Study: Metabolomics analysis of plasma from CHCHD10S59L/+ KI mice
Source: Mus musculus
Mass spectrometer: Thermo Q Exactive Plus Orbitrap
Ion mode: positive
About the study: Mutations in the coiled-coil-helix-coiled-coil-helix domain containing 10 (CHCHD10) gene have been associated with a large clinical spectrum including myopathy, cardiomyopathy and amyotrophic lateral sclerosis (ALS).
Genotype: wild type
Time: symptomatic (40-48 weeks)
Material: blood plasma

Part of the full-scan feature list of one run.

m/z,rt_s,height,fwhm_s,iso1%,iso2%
146.082,511,5.1e6,72,-,-
202.119,517,7.3e6,12,-,-
218.139,519,3.7e8,7,11,1
130.087,519,2.7e7,9,-,-
216.099,519,4.9e6,7,-,-
127.051,526,5.4e6,9,-,-
118.062,527,1.1e7,7,4,-
215.115,527,4.3e6,4,9,-
90.056,529,5.6e7,8,-,-
162.076,532,7.7e6,7,8,-
204.098,534,1.9e7,5,7,-
299.172,534,1.4e7,4,15,2
71.069,534,5.6e6,8,-,-
116.071,534,5.9e8,9,6,-
70.066,534,1.2e8,9,0,-
60.045,539,7.1e6,8,-,-
88.040,539,5.4e6,7,-,-
106.051,540,3.4e7,8,0,1
261.145,540,1.3e7,5,-,-
344.219,541,6.9e6,6,17,2
157.098,542,7.5e6,7,8,-
216.073,543,9.6e6,5,-,-
132.066,544,5.0e7,7,-,-
86.061,544,5.0e6,8,5,-
202.083,545,6.6e6,5,8,-
331.224,546,1.5e7,5,17,2
190.083,546,1.1e7,7,6,1
216.098,548,1.1e7,5,8,-
290.161,548,1.5e7,5,13,2
247.141,549,7.8e6,8,9,1
295.130,550,5.5e6,5,17,2
72.082,551,6.7e6,7,5,-
118.087,551,5.6e7,7,-,-
130.087,552,2.3e7,8,7,1
144.102,554,7.1e6,6,9,-
175.072,556,2.1e7,5,-,-
84.045,557,1.9e7,5,5,-
149.064,557,8.2e6,5,-,-
102.056,558,1.3e7,5,-,-
148.061,558,1.4e8,5,-,-
130.050,558,3.7e7,5,-,-
311.125,558,6.2e6,4,17,2
176.092,560,3.9e6,6,9,-
524.372,560,6.1e7,5,28,5
398.139,560,7.5e6,5,20,5
546.357,560,7.3e6,5,32,-
173.021,561,5.6e6,5,4,-
76.040,561,8.6e6,7,-,-
98.985,561,8.4e6,5,-,-
146.082,561,4.7e6,3,-,-
90.056,562,8.0e6,5,-,-
246.109,562,5.0e6,8,-,-
146.118,563,1.9e8,8,8,-
204.155,564,7.0e6,2,-,-
206.128,564,1.6e7,9,14,-
58.066,564,7.2e6,3,-,-
145.050,564,1.3e7,9,-,-
407.240,565,5.7e7,5,20,4
144.102,565,8.4e6,8,9,-
204.124,566,2.2e9,9,10,-
85.029,566,1.9e7,6,-,-
247.129,566,7.6e6,5,12,-
58.066,566,5.7e6,5,-,-
130.087,567,6.4e6,9,-,-
87.056,568,4.0e6,2,-,-
133.061,568,2.1e7,7,5,-
204.154,568,9.7e6,2,10,-
116.071,569,5.9e6,3,-,-
204.047,569,4.7e6,5,12,-
85.029,569,1.8e7,3,-,-
308.092,569,1.2e7,4,13,6
87.056,570,4.6e6,2,-,-
176.129,571,7.9e6,7,-,-
104.108,572,6.6e6,9,-,-
568.341,573,3.2e7,5,35,6
110.028,574,3.9e6,5,-,-
627.411,574,7.3e6,6,32,-
653.427,574,6.3e6,4,-,-
651.411,575,4.8e6,11,35,-
525.287,575,4.5e6,4,21,-
263.147,575,3.1e7,7,9,1
130.087,575,5.4e6,2,-,-
132.077,575,9.9e8,8,4,1
90.056,575,2.1e7,8,-,-
133.074,575,1.1e7,8,4,-
675.412,576,4.1e6,6,38,-
114.067,577,1.3e7,9,-,-
545.344,577,9.6e6,7,-,-
130.087,577,4.9e6,3,-,-
154.059,577,9.6e6,8,-,-
136.048,577,6.8e6,8,-,-
544.341,578,3.3e7,7,-,-
655.443,578,8.5e6,7,-,-
524.372,578,7.3e7,7,-,-
200.052,578,6.0e6,4,11,14
547.256,578,8.3e6,3,33,17
525.376,579,2.2e7,7,19,3
128.020,579,7.1e6,6,4,15
416.186,579,4.9e6,3,-,-
110.009,579,7.7e6,6,13,16
151.036,580,2.3e7,7,5,15
104.108,580,1.2e7,5,5,-
546.357,580,1.1e7,6,32,4
130.087,580,4.9e6,2,-,-
116.071,580,4.9e6,10,-,-
104.071,581,3.9e7,5,4,-
130.087,582,5.2e6,2,-,-
148.097,583,1.1e7,304,8,-
522.357,583,1.1e8,5,29,4
215.052,584,5.8e6,11,-,-
315.116,585,9.7e6,8,17,-
510.357,585,4.0e6,5,-,-
234.098,586,4.7e6,19,-,-
84.045,587,6.7e7,6,4,-
147.077,587,5.7e8,6,6,1
130.050,587,4.0e8,6,6,1
101.072,587,1.9e7,6,-,-
171.077,587,5.5e6,7,8,-
148.074,587,4.8e6,6,-,-
219.134,587,4.2e6,6,16,-
230.096,587,4.7e6,7,16,16
520.341,589,2.5e8,6,29,5
151.048,589,4.8e6,7,-,-
169.059,590,2.3e7,8,5,-
104.108,590,8.4e6,3,-,-
542.323,590,1.6e7,5,32,-
558.297,590,7.1e6,2,25,-
185.033,590,4.3e6,6,-,-
143.082,590,1.2e7,7,7,-
146.082,590,4.2e6,9,-,-
496.341,591,4.7e8,5,27,5
518.323,591,3.0e7,5,32,-
534.297,591,1.3e7,5,26,9
627.411,591,5.1e6,4,30,9
160.097,594,6.5e6,7,9,-
204.124,596,4.1e7,3,10,1
104.108,596,1.4e7,6,5,-
116.071,596,6.2e6,9,-,-
160.134,596,6.1e6,2,9,-
262.166,596,3.1e7,5,13,-
494.326,596,2.4e7,5,28,-
287.111,596,5.9e6,4,11,-
248.150,597,4.0e6,5,13,-
118.087,597,6.8e6,10,-,-
150.113,597,5.6e6,39,10,-
220.093,598,1.1e7,5,-,-
130.087,598,6.6e6,14,-,-
316.224,598,4.0e6,5,15,-
134.045,599,4.4e6,3,-,-
204.124,599,4.6e7,1,-,-
160.134,599,7.4e6,4,-,-
58.066,601,8.7e6,2,4,-
184.095,601,4.9e6,2,-,-
164.117,601,1.5e7,5,11,-
116.071,601,4.7e6,3,-,-
162.113,602,2.6e9,7,8,-
58.066,602,1.1e7,2,-,-
102.092,602,9.7e6,7,-,-
323.218,603,5.1e7,4,15,2
103.040,603,5.3e6,5,-,-
132.077,603,1.2e7,2,-,-
150.113,603,4.3e6,1,-,-
163.110,604,9.8e6,7,-,-
164.119,604,5.2e6,3,-,-
116.071,604,4.2e6,2,-,-
138.055,604,6.3e6,1,-,-
162.168,605,5.8e6,3,-,-
279.192,605,1.1e8,4,13,1
58.066,605,1.0e7,3,-,-
319.224,605,8.6e6,5,18,-
59.073,605,3.9e6,3,-,-
130.087,606,5.9e6,5,13,-
58.066,606,1.0e7,1,5,-
275.197,608,1.2e7,5,-,-
119.084,608,7.4e6,7,8,-
297.179,608,4.1e6,6,-,-
159.121,608,9.6e6,7,-,-
58.066,608,1.1e7,6,-,-
118.087,609,2.1e9,7,6,-
235.166,609,1.4e8,6,11,-
158.118,609,1.1e8,7,-,-
132.102,609,5.3e6,6,-,-
255.134,610,6.5e6,5,-,-
138.055,610,1.1e8,7,8,1
118.053,610,5.6e6,2,-,-
257.148,611,5.9e7,4,11,1
140.068,611,2.8e7,4,5,-
156.042,611,7.3e6,5,7,-
118.121,612,4.9e6,4,-,-
118.073,613,6.7e6,2,-,-
104.108,613,1.6e7,1,6,-
248.150,615,4.2e7,4,11,1
176.129,615,6.1e6,3,9,-
176.129,616,5.9e6,2,-,-
132.077,617,1.0e7,3,5,-
309.130,617,1.0e7,16,-,-
213.124,618,5.0e6,7,11,-
141.066,618,1.1e7,6,7,-
189.124,618,1.1e7,6,-,-
534.320,619,5.8e6,7,35,-
166.084,620,1.2e7,6,7,-
144.102,620,8.8e8,6,8,-
287.197,621,9.9e6,5,14,-
129.066,621,7.7e6,6,8,-
151.036,621,1.1e7,33,6,-
150.113,623,5.7e6,237,-,-
198.088,624,1.3e7,5,-,-
204.124,624,1.2e7,3,10,-
132.102,625,1.6e7,6,7,-
550.315,625,1.4e7,5,29,-
197.090,628,1.4e7,5,-,-
175.108,629,4.6e7,6,-,-
161.092,630,4.7e6,5,7,-
261.145,633,5.9e6,5,12,-
190.119,635,3.9e6,6,8,-
145.097,640,4.6e6,5,8,-
173.093,640,1.9e7,5,-,-
166.087,640,9.7e6,5,-,-
138.055,641,5.6e7,5,8,-
179.005,641,4.0e7,5,6,-
159.077,644,1.3e8,6,7,1
552.331,644,1.7e7,8,27,6
176.103,644,1.5e8,6,7,-
113.072,644,1.3e7,6,6,-
70.066,644,6.5e6,6,5,-
214.059,645,9.6e6,7,8,8
143.082,645,1.2e7,5,7,-
198.085,646,5.0e7,7,7,1
278.081,650,4.4e6,4,10,5
257.125,652,6.2e6,4,-,-
162.113,656,5.3e7,1,8,1
132.077,656,1.6e7,1,4,-
204.124,656,1.1e7,1,10,-
119.090,656,5.2e6,1,8,-
249.109,657,3.9e6,4,10,-
239.064,658,2.0e7,3,-,-
255.038,658,4.7e6,3,10,9
217.082,659,1.9e8,5,9,1
166.054,659,1.1e8,6,6,5
189.087,659,5.1e7,5,8,1
229.155,659,1.9e7,32,11,1
149.027,659,1.6e7,6,6,5
74.024,659,5.3e6,6,-,-
143.082,659,4.6e6,5,-,-
102.056,660,5.7e6,6,6,-
171.077,660,4.5e6,5,8,3
562.086,660,4.3e6,4,-,-
294.130,662,6.0e6,5,12,-
344.015,663,3.9e6,9,11,-
346.010,663,5.6e7,9,11,-
302.020,663,7.6e6,9,-,-
309.130,669,7.5e6,31,13,-
148.043,673,1.7e7,5,6,5
205.082,673,1.4e7,5,8,1
309.193,679,1.6e7,6,16,-
217.155,683,5.2e6,5,12,-
144.102,684,3.5e7,5,8,1
132.102,685,3.1e7,5,6,-
293.099,686,9.4e7,9,11,2
229.119,686,2.4e7,7,-,-
130.087,686,7.1e6,201,-,-
235.093,686,5.9e6,12,9,-
143.082,688,6.1e6,7,-,-
243.109,688,6.7e6,6,12,-
160.061,688,4.4e6,9,8,-
118.087,689,6.2e7,4,5,1
162.113,689,3.3e7,4,8,1
132.077,689,1.3e7,8,4,-
204.124,689,6.6e6,7,10,-
147.077,689,4.2e6,11,6,-
138.055,689,4.1e6,4,-,-
450.261,691,5.8e6,4,25,4
216.064,694,1.3e7,5,6,-
212.104,697,1.0e7,5,-,-
286.141,698,7.9e6,5,13,-
442.221,698,7.2e6,5,20,3
146.082,698,5.4e6,250,-,-
428.206,709,4.1e6,5,18,3
424.211,715,4.3e6,5,20,4
412.211,720,7.2e7,7,19,-
212.103,720,2.8e7,5,10,1
428.206,721,2.9e7,5,20,3
241.155,723,5.9e6,44,-,-
276.120,723,2.4e7,4,11,2
353.219,724,4.0e6,9,18,3
229.130,725,1.2e7,8,11,-
315.153,726,4.4e6,5,10,-
155.082,729,1.2e7,5,8,-
314.147,739,8.6e6,5,13,2
248.113,745,1.8e7,4,11,1
148.043,745,1.8e7,5,6,5
398.195,745,1.7e7,6,18,3
192.123,749,4.8e6,7,9,-
315.153,751,5.4e6,5,-,-
314.147,758,7.8e6,5,-,-
114.067,759,5.9e6,21,4,-
384.179,775,4.6e6,6,16,2
287.147,776,7.5e6,13,-,-
157.170,779,4.0e6,12,10,-
112.087,785,1.9e7,11,6,-
95.061,785,6.6e6,12,-,-
231.171,787,4.3e6,5,12,-
162.113,788,7.9e6,7,-,-
400.211,792,4.7e6,6,19,-
219.098,794,8.2e6,7,9,1
355.012,795,1.8e7,4,11,55
359.008,795,6.5e6,4,11,3
176.129,799,1.9e7,6,9,1
156.077,800,3.2e8,10,7,1
110.072,800,1.4e8,10,6,-
178.059,803,1.5e7,3,6,-
162.113,803,5.7e6,3,7,-
175.119,812,5.8e8,8,7,-
158.093,812,1.4e7,7,-,-
349.232,812,1.1e7,6,14,-
372.143,812,8.9e6,5,17,-
130.098,812,7.3e6,8,6,-
116.071,813,9.7e6,10,7,-
176.117,813,8.5e6,8,7,-
189.135,817,4.1e6,6,8,-
349.019,819,8.3e6,6,-,-
358.127,827,8.8e6,5,13,2
171.077,837,6.3e6,5,8,2
132.066,838,1.4e7,1,9,-
132.066,840,2.2e7,1,6,-
247.093,840,6.9e6,4,11,-
638.102,840,5.9e6,4,24,7
293.099,840,1.8e9,3,11,2
160.061,840,7.1e7,4,7,1
346.010,840,3.1e7,8,11,3
302.020,840,4.0e6,9,-,-
820.871,841,5.0e6,3,78,-
235.093,841,2.7e7,9,10,-
315.081,843,2.4e7,16,11,-
331.046,843,6.3e6,15,-,-
156.077,844,7.1e6,18,-,-
189.135,844,6.1e6,5,8,-
185.056,850,1.1e7,4,7,1
109.077,853,9.7e6,12,-,-
126.103,853,1.5e7,12,6,-
116.071,856,8.2e7,8,6,-
133.098,856,7.0e7,7,6,1
115.087,857,2.3e7,7,5,-
70.066,857,2.0e7,7,4,-
189.135,859,5.9e6,6,8,-
288.156,859,5.4e6,5,-,-
309.166,862,1.3e7,15,-,-
167.013,865,6.8e6,29,-,-
293.099,865,1.3e8,10,11,2
235.093,866,1.3e7,10,9,-
315.081,867,2.2e7,11,11,-
240.100,870,6.0e6,5,9,1
295.151,871,2.4e7,12,12,2
203.140,872,1.1e7,4,10,-
129.103,876,9.9e6,7,7,-
147.113,876,4.4e8,7,7,-
130.087,876,2.1e8,7,7,-
84.082,876,6.0e7,7,6,-
203.151,880,2.7e7,6,9,-
204.135,880,4.1e6,6,10,-
256.095,880,4.3e6,7,-,-
128.071,884,4.0e6,73,-,-
125.987,884,8.2e6,34,4,1
189.087,885,4.0e6,35,9,-
315.081,885,2.3e7,34,11,-
235.093,886,1.6e7,33,9,-
331.046,887,1.2e7,29,-,-
293.099,887,2.0e8,33,11,2
167.013,887,1.0e7,32,-,-
160.061,887,8.5e6,32,-,-
109.077,891,4.7e6,9,9,-
170.093,892,1.9e8,9,8,-
124.087,892,4.6e7,9,7,-
427.096,895,9.0e6,5,15,8
309.166,898,4.8e7,12,13,2
203.151,901,1.1e8,6,9,-
191.139,901,3.1e7,7,8,-
360.250,902,6.8e6,5,18,3
191.103,915,7.0e6,15,7,-
304.162,916,5.6e6,5,12,-
177.087,917,9.0e7,6,6,1
102.056,917,9.0e6,6,4,-
187.072,921,6.1e6,8,9,1
84.082,923,5.2e6,7,6,-
130.087,923,2.6e7,8,7,-
161.129,924,1.4e8,6,8,-
212.105,929,1.1e7,5,7,-
404.176,938,9.3e6,6,24,5
147.113,940,9.1e6,13,8,-
109.077,940,4.0e6,9,-,-
170.093,941,2.6e8,9,-,-
126.103,941,7.2e6,9,6,-
307.084,941,4.2e6,5,-,-
613.161,942,7.1e6,5,24,10
171.096,942,2.0e7,9,3,-
302.726,943,4.1e6,6,-,-
276.156,949,5.5e6,5,11,1
148.097,950,9.8e6,104,-,-
315.081,952,9.9e6,7,11,2
227.114,957,1.2e7,6,10,1
